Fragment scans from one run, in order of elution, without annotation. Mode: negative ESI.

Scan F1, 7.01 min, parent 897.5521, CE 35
112.985(0.92)
123.931(0.55)
129.967(0.70)
135.918(0.60)
145.187(0.53)
147.851(0.58)
197.080(0.65)
422.655(0.76)
530.695(0.71)
563.493(1.00)
638.843(0.82)

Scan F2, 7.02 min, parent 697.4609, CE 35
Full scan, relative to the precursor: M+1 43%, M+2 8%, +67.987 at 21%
92.081(0.02)
111.990(0.02)
112.985(0.56)
144.814(0.02)
153.096(0.02)
279.231(0.84)
281.247(0.20)
299.257(0.17)
447.211(0.02)
454.054(0.02)
479.159(0.02)
561.486(0.20)
629.474(1.00)
677.563(0.02)

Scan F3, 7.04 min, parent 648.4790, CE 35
110.991(0.33)
112.985(0.88)
202.964(0.34)
203.894(0.33)
309.973(0.32)
317.335(0.34)
349.169(0.32)
412.343(0.32)
441.933(0.31)
480.297(1.00)
612.390(0.54)
640.677(0.32)

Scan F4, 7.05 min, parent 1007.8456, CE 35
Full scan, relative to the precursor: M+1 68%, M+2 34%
279.231(0.72)
281.247(0.20)
299.257(0.15)
561.486(1.00)

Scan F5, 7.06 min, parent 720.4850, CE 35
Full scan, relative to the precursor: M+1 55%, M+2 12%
100.934(1.00)
115.921(0.51)
158.976(0.99)
173.951(0.05)
222.755(0.05)
308.701(0.04)
365.940(0.05)
420.823(0.05)
635.313(0.05)
674.364(0.07)
680.363(0.05)

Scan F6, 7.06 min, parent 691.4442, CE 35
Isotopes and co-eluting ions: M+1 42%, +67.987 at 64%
115.958(0.01)
160.976(0.03)
168.183(0.02)
184.893(0.01)
257.069(0.02)
271.270(0.02)
271.332(0.02)
281.248(0.02)
351.181(0.02)
353.200(0.02)
381.193(0.11)
383.209(0.28)
411.204(0.19)
439.143(0.01)
589.648(0.02)
627.518(0.20)
645.528(0.30)
691.444(1.00)

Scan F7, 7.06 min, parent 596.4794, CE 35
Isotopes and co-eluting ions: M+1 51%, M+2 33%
87.732(0.18)
107.630(0.18)
112.251(0.16)
129.602(0.18)
147.281(0.20)
147.290(0.25)
147.300(0.42)
147.309(0.84)
147.320(0.55)
147.328(0.26)
147.338(0.23)
147.891(0.19)
156.711(0.21)
173.401(0.47)
173.410(1.00)
183.345(0.18)
195.479(0.18)
255.231(0.27)
563.923(0.20)

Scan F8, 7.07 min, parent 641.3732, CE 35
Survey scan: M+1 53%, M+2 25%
80.917(0.28)
83.044(0.20)
182.838(0.19)
242.740(0.15)
245.780(0.17)
255.152(0.20)
370.410(0.19)
408.001(0.19)
446.103(0.18)
463.272(0.29)
464.275(0.23)
465.272(0.54)
507.318(0.69)
549.148(0.20)
597.370(1.00)

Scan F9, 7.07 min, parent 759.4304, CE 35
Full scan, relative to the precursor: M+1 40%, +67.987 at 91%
88.910(0.02)
112.985(0.04)
146.960(0.06)
174.955(0.21)
195.917(0.05)
231.125(0.05)
233.988(0.06)
236.120(0.04)
333.363(0.05)
381.194(0.12)
383.210(0.28)
411.205(0.18)
648.167(0.05)
691.444(1.00)

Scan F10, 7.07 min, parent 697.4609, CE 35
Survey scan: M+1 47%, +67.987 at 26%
84.009(0.05)
100.131(0.04)
112.985(0.56)
114.129(0.04)
140.015(0.04)
170.962(0.04)
211.133(0.07)
279.231(0.83)
281.247(0.17)
299.258(0.19)
333.314(0.04)
418.073(0.04)
480.295(0.08)
514.790(0.04)
561.487(0.24)
612.391(0.07)
629.474(1.00)

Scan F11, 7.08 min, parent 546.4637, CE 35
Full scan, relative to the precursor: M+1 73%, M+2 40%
78.098(0.75)
209.123(0.67)
337.287(0.66)
374.714(0.69)
500.308(1.00)

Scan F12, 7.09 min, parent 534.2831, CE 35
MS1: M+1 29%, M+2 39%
72.998(0.78)
140.090(0.77)
152.809(0.94)
154.140(0.91)
205.031(1.00)
274.057(0.84)
465.468(0.91)

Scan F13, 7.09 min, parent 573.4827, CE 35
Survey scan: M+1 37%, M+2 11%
106.859(0.50)
164.927(0.72)
172.928(0.59)
174.955(0.61)
527.342(1.00)
536.502(0.62)

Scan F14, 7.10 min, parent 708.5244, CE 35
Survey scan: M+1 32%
221.904(0.74)
426.299(0.89)
617.307(0.91)
662.605(1.00)

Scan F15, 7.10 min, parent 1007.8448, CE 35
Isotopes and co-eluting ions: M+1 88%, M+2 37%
118.945(0.05)
130.058(0.06)
173.153(0.07)
173.161(0.06)
177.095(0.08)
179.002(0.07)
179.855(0.08)
194.908(0.08)
265.186(0.08)
279.231(0.79)
281.247(0.29)
299.259(0.11)
561.486(1.00)
651.554(0.09)
975.871(0.08)

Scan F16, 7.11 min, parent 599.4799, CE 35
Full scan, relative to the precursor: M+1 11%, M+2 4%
97.072(0.13)
102.907(0.17)
106.928(0.16)
132.856(0.12)
134.084(0.12)
145.901(0.14)
177.902(0.13)
223.835(0.13)
463.272(1.00)
531.240(0.14)
553.322(0.43)
553.501(0.36)
555.017(0.14)
599.483(0.19)

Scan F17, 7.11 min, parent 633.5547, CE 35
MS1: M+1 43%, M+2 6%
84.012(0.32)
263.037(0.35)
587.552(1.00)
617.658(0.38)

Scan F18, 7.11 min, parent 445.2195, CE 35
68.995(0.29)
78.043(0.05)
93.993(0.06)
104.953(0.09)
112.985(1.00)
216.096(0.05)
231.072(0.06)
338.421(0.06)
348.287(0.06)

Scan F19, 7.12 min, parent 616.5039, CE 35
82.051(0.02)
96.878(0.03)
119.975(0.02)
266.044(0.03)
267.305(0.02)
375.237(0.17)
457.359(0.04)
462.284(0.09)
480.295(1.00)
496.457(0.02)
503.062(0.03)
552.334(0.03)
554.315(0.07)
570.345(0.74)

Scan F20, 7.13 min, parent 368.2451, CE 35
70.984(0.30)
147.969(0.29)
199.044(0.45)
207.073(0.30)
213.813(0.28)
224.076(0.77)
235.085(0.32)
246.798(0.30)
255.274(0.30)
268.067(0.32)
296.097(0.81)
324.091(1.00)

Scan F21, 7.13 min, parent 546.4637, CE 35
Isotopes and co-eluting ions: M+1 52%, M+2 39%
79.903(0.15)
129.070(0.18)
175.024(0.14)
301.953(0.17)
338.367(0.17)
357.310(0.17)
448.033(0.17)
480.291(0.17)
482.297(0.68)
500.308(1.00)
533.276(0.16)

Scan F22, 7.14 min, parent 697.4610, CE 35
82.100(0.08)
112.985(0.50)
177.812(0.09)
211.133(0.15)
279.231(0.45)
281.247(0.31)
299.259(0.09)
370.069(0.09)
432.196(0.08)
462.272(0.11)
501.573(0.08)
527.350(0.09)
561.485(0.23)
617.032(0.08)
629.473(1.00)
637.044(0.09)
682.045(0.08)

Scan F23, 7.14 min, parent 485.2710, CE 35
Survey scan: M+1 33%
68.033(0.07)
100.933(0.61)
115.920(0.34)
116.928(1.00)
153.022(0.37)
401.126(0.08)
456.430(0.10)
485.271(0.83)

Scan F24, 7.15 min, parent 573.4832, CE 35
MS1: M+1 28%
79.151(0.06)
149.759(0.06)
173.404(1.00)
173.413(0.33)
197.016(0.07)
281.669(0.07)
297.400(0.07)
446.978(0.07)

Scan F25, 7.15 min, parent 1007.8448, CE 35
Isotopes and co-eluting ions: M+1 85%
102.986(0.06)
145.832(0.07)
147.962(0.08)
156.823(0.07)
238.918(0.09)
279.231(0.63)
281.247(0.99)
281.868(0.10)
307.239(0.09)
480.828(0.10)
561.486(1.00)

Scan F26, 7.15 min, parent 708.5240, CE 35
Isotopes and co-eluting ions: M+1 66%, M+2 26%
226.062(1.00)
247.052(0.93)
308.928(0.99)
517.295(0.99)
636.309(1.00)

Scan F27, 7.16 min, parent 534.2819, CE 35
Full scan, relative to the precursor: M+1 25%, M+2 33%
71.034(0.47)
78.960(0.49)
429.906(0.48)
470.212(0.56)
480.294(0.59)
498.305(1.00)

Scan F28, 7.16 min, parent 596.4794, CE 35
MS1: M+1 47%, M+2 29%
89.032(0.43)
116.963(0.43)
171.175(0.40)
175.943(0.51)
210.814(0.45)
521.196(0.47)
524.813(0.48)
554.389(0.49)
576.936(0.53)
596.481(1.00)

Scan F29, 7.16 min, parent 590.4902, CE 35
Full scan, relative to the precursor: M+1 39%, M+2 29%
118.905(0.90)
353.835(0.84)
385.819(1.00)
431.780(0.85)
568.464(0.83)

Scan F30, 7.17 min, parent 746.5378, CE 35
118.992(0.07)
141.012(0.09)
158.084(0.10)
195.164(0.10)
242.194(0.10)
256.051(0.11)
279.231(0.37)
281.247(0.88)
281.328(0.12)
348.062(0.13)
354.127(0.12)
414.188(0.43)
493.200(0.11)
538.518(0.47)
561.486(0.98)
582.994(0.11)
700.497(0.16)
700.571(1.00)

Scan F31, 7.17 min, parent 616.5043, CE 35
84.059(0.02)
92.042(0.02)
109.970(0.03)
130.029(0.03)
158.182(0.03)
191.903(0.03)
196.138(0.03)
238.072(0.03)
375.237(0.12)
462.284(0.11)
480.295(1.00)
554.315(0.06)
570.345(0.69)
616.506(0.05)

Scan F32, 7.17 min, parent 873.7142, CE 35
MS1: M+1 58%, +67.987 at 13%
148.039(0.30)
157.984(0.38)
171.101(0.34)
213.007(0.33)
256.921(0.37)
279.232(0.46)
281.248(0.76)
295.225(0.43)
297.243(0.59)
298.245(0.54)
306.312(0.46)
311.220(0.43)
312.225(0.47)
387.822(0.45)
441.463(0.41)
592.463(0.41)
593.478(0.50)
594.478(1.00)
617.297(0.44)
625.976(0.36)
632.501(0.40)
727.536(0.50)

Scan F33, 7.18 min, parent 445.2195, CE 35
68.995(0.39)
107.135(0.06)
112.985(1.00)
244.033(0.05)
293.774(0.06)
373.772(0.07)
392.344(0.06)
445.213(0.07)

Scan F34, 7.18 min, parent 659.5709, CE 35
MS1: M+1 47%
96.960(0.10)
231.028(0.04)
306.890(0.04)
375.238(0.10)
376.240(0.07)
463.287(0.16)
480.296(0.31)
480.585(0.03)
481.298(1.00)
595.385(0.06)
613.394(0.82)
613.567(0.19)

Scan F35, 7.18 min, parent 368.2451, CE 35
75.034(0.14)
139.125(0.16)
157.992(0.18)
183.049(0.18)
199.045(0.22)
201.912(0.15)
224.076(0.76)
262.980(0.16)
268.067(0.25)
296.097(0.57)
318.715(0.19)
324.092(1.00)

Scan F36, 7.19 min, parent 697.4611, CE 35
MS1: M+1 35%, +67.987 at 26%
112.985(0.57)
139.112(0.06)
171.102(0.17)
182.796(0.05)
211.132(0.07)
221.153(0.06)
279.231(0.36)
281.247(0.93)
297.241(0.12)
367.391(0.06)
372.435(0.05)
454.417(0.06)
480.294(0.10)
561.485(0.13)
603.533(0.05)
629.473(1.00)

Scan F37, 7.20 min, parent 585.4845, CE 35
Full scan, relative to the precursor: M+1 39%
139.006(1.00)
140.006(0.36)
141.117(0.27)
309.902(0.33)
321.025(0.30)

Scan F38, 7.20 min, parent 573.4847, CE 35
83.113(0.96)
280.837(0.96)
324.803(0.94)
482.907(0.91)
522.854(1.00)

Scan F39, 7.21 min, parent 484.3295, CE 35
81.021(0.88)
112.117(0.87)
126.923(1.00)
135.155(0.91)
141.883(0.84)
153.021(0.99)
194.968(0.74)
336.651(0.96)
362.664(0.87)

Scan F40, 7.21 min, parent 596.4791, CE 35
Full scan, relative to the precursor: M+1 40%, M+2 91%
117.034(0.78)
200.848(1.00)
386.685(0.83)
445.759(0.93)

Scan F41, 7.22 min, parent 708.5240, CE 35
122.104(0.91)
136.116(0.77)
148.099(1.00)
189.828(0.96)
195.875(0.88)
216.103(0.87)
274.853(0.80)
336.925(0.82)
430.848(0.84)
452.716(0.87)
487.231(0.83)
514.658(0.98)
536.993(1.00)

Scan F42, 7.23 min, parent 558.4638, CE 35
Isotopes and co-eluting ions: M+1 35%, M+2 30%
190.120(0.28)
220.896(0.27)
328.650(0.27)
356.358(0.32)
457.506(0.35)
493.552(0.27)
558.464(1.00)

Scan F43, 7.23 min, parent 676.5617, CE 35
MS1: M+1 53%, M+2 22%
95.094(0.89)
133.994(0.89)
153.022(1.00)
596.133(0.85)

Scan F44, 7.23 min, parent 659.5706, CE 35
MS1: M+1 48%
96.960(0.05)
96.969(0.05)
170.882(0.03)
172.961(0.03)
304.307(0.03)
319.262(0.03)
357.852(0.03)
368.986(0.03)
375.237(0.06)
376.239(0.13)
394.712(0.03)
462.283(0.06)
463.287(0.11)
480.296(0.35)
481.298(1.00)
505.755(0.03)
559.974(0.03)
613.394(0.89)
613.566(0.29)

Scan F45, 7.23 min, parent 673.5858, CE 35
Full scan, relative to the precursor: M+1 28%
167.811(0.98)
200.889(0.88)
218.256(0.84)
280.225(0.82)
300.808(0.97)
323.737(0.98)
401.138(0.80)
437.851(0.88)
552.309(1.00)

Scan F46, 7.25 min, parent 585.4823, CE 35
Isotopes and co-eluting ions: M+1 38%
91.043(0.43)
101.042(0.46)
139.006(1.00)
192.129(0.45)
200.842(0.39)
202.124(0.39)
213.770(0.39)
219.883(0.42)
223.779(0.36)
281.247(0.51)

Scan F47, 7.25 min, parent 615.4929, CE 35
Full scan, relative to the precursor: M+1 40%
84.071(0.96)
95.976(1.00)
234.761(0.94)
349.713(1.00)
441.077(0.98)

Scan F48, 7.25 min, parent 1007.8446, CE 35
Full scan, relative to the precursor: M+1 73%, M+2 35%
117.149(0.03)
141.850(0.03)
155.104(0.05)
182.890(0.04)
198.857(0.04)
279.231(0.33)
281.247(1.00)
297.243(0.07)
330.060(0.05)
334.162(0.04)
439.484(0.04)
480.677(0.05)
561.487(0.75)

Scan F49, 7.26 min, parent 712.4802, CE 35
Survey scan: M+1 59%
83.948(0.26)
84.882(0.24)
100.934(1.00)
112.986(0.28)
115.921(0.81)
158.976(0.83)
166.803(0.30)
167.019(0.32)
311.314(0.34)
551.838(0.29)
684.672(0.32)
695.031(0.30)

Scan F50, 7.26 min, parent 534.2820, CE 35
73.968(0.82)
97.942(0.75)
100.933(0.72)
111.903(0.72)
346.748(0.73)
401.832(0.86)
498.306(1.00)

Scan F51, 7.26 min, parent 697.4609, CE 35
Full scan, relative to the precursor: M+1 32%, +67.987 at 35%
83.872(0.09)
112.985(0.52)
171.101(0.09)
217.140(0.08)
223.169(0.08)
279.230(0.33)
281.247(1.00)
284.100(0.08)
297.240(0.12)
480.295(0.18)
561.486(0.16)
612.391(0.09)
629.473(0.98)
687.722(0.09)

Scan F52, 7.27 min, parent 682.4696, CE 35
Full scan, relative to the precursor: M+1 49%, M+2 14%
99.925(0.02)
100.933(0.86)
115.920(0.42)
158.975(1.00)
372.765(0.02)
522.626(0.02)
581.251(0.02)

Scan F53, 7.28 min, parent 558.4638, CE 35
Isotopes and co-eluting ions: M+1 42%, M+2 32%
150.928(0.22)
207.959(0.17)
216.959(0.25)
234.000(0.21)
255.804(0.24)
337.191(0.19)
462.430(0.23)
558.463(1.00)

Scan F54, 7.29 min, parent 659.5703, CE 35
103.870(0.04)
129.997(0.04)
136.926(0.03)
243.965(0.03)
375.238(0.12)
376.240(0.09)
417.409(0.04)
462.286(0.05)
463.288(0.14)
480.295(0.34)
481.298(1.00)
518.128(0.04)
613.395(0.63)
613.566(0.04)

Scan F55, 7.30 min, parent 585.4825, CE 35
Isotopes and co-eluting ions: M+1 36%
96.960(0.41)
110.085(0.33)
113.896(0.31)
120.050(0.28)
139.007(1.00)
281.248(0.39)
349.184(0.35)

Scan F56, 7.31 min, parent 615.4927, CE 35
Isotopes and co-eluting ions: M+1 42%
82.077(0.75)
106.093(0.83)
195.167(0.87)
245.771(0.85)
262.754(1.00)
564.247(0.98)

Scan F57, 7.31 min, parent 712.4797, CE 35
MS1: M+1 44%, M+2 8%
100.934(0.70)
115.921(0.41)
135.914(0.08)
158.976(1.00)
207.017(0.08)
326.715(0.10)
377.397(0.08)
458.528(0.09)
656.242(0.08)

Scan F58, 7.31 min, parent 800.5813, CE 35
93.975(0.16)
101.934(0.16)
112.985(0.33)
120.113(0.19)
146.874(0.25)
241.766(0.34)
323.968(0.35)
378.779(0.34)
573.792(0.37)
687.036(0.37)
710.147(0.33)
754.580(1.00)

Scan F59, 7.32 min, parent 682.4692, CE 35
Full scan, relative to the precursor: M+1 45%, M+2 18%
100.933(1.00)
115.920(0.48)
158.974(0.84)
218.924(0.06)
280.008(0.08)
293.271(0.06)
297.699(0.07)
339.099(0.07)
440.014(0.06)
501.813(0.07)

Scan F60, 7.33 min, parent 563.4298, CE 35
100.933(0.16)
108.053(0.09)
115.920(0.09)
158.975(0.13)
166.067(0.08)
186.187(0.10)
212.932(0.08)
279.232(0.19)
280.235(0.29)
281.247(0.38)
282.251(1.00)
283.253(0.60)
298.245(0.11)
299.247(0.09)
299.368(0.09)
563.430(0.82)

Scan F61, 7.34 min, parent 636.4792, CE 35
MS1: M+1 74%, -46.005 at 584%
93.933(0.52)
109.116(0.51)
112.985(1.00)
179.204(0.66)
217.175(0.59)
267.768(0.62)

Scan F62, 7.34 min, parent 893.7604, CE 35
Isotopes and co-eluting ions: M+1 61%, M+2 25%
128.057(0.02)
182.854(0.02)
190.849(0.03)
279.231(0.21)
281.247(1.00)
297.242(0.09)
553.219(0.04)
561.486(0.88)
618.341(0.04)
832.906(0.04)

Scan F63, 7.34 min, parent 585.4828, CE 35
139.007(1.00)
144.868(0.37)
218.035(0.37)
218.128(0.37)
219.166(0.40)
224.757(0.36)
281.247(0.39)

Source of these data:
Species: Homo sapiens
Instrument: Obitrap ID-X Tribrid
Study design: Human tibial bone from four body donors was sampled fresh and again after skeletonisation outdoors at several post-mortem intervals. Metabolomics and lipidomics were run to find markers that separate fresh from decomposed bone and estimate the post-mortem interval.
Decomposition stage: Skeletonised
Method: HILIC, negative ESI, metabolomics
Clinical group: deceased body donor
Material: tibial bone
Time: 872 days post-mortem
Project: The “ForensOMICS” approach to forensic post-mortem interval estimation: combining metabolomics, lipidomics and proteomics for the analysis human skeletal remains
